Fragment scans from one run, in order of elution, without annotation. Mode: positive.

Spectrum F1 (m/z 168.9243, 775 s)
97.0649; 29
108.9468; 41
109.0650; 32
120.0236; 544
123.0804; 43
125.9736; 999
126.9767; 34
127.0387; 104
134.9990; 28
136.0633; 104
138.0347; 36
139.9528; 83
140.9527; 123
150.9145; 93
151.0753; 63
151.8960; 39
158.9635; 115
168.9248; 816

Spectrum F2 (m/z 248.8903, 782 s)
106.0004; 15
120.0236; 321
131.8395; 17
169.9295; 32
227.8885; 24
228.8866; 66
229.0050; 30
229.8730; 613
230.8732; 331
231.8620; 999
236.8947; 100
237.8923; 305
239.8714; 22
242.8904; 20
244.8331; 17
245.9001; 41
246.8977; 102
248.8927; 419

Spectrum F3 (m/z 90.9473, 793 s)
64.0896; 282
66.9010; 357
67.0786; 358
72.9371; 693
73.9126; 357
78.9989; 999
80.9715; 414
84.9945; 328
88.0044; 570
89.0022; 407

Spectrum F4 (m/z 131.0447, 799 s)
52.9997; 11
57.0217; 11
57.0426; 11
58.0490; 10
61.0741; 11
82.9293; 13
89.9398; 33
105.1062; 14
112.9559; 999
120.0237; 273
120.1113; 13
121.9674; 13

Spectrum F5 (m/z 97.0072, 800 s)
54.9847; 26
71.8972; 29
74.9901; 28
78.9970; 999
79.9347; 33
80.0230; 29
97.0075; 136

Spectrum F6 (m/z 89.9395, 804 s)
55.0264; 143
77.9987; 999
78.0571; 161
78.9990; 254
82.9965; 840
84.8962; 147
86.0983; 157
87.0039; 428
88.0042; 436

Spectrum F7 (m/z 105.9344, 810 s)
51.0540; 129
68.9410; 113
69.0463; 146
73.9450; 240
87.9445; 999

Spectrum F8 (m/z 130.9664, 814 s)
74.9688; 10
89.9396; 24
103.0546; 13
112.9559; 999
113.0346; 11
120.0236; 238
123.9459; 10
130.9665; 521

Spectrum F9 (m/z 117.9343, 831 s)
55.9345; 999
66.0378; 461
73.0650; 464
73.9448; 704
74.0604; 555
75.9369; 445
76.8814; 433
92.8843; 460
97.9801; 494
105.1217; 467
105.9350; 523

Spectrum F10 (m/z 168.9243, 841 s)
105.9348; 26
120.0237; 308
123.0802; 29
125.9737; 999
127.0390; 61
133.9823; 23
136.0629; 53
139.9529; 77
140.9527; 80
141.0664; 23
149.9063; 36
150.9078; 23
150.9148; 102
151.0752; 61
151.1120; 30
151.8953; 47
158.9634; 68
168.9249; 764

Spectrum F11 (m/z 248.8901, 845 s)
86.0296; 15
96.8573; 14
120.0236; 198
169.9300; 43
184.8105; 16
227.8891; 23
228.8869; 102
229.0048; 23
229.8731; 502
230.8731; 306
230.8807; 180
231.8620; 999
236.8949; 70
237.8924; 377
239.8712; 41
242.8899; 18
246.8976; 111
248.8927; 430

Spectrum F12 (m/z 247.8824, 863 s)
120.0236; 62
121.0648; 11
177.0912; 40
229.8326; 47
229.8731; 875
236.8945; 15
247.8837; 999

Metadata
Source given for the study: environmental samples
Acquired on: LTQ Orbitrap Velos Pro
Sample: time: day 14; setting: East Elk stream; material: stream water; microcosm type: biotic; treatment: DBNPA biocide; health: hydraulic fracturing unimpacted
Dataset: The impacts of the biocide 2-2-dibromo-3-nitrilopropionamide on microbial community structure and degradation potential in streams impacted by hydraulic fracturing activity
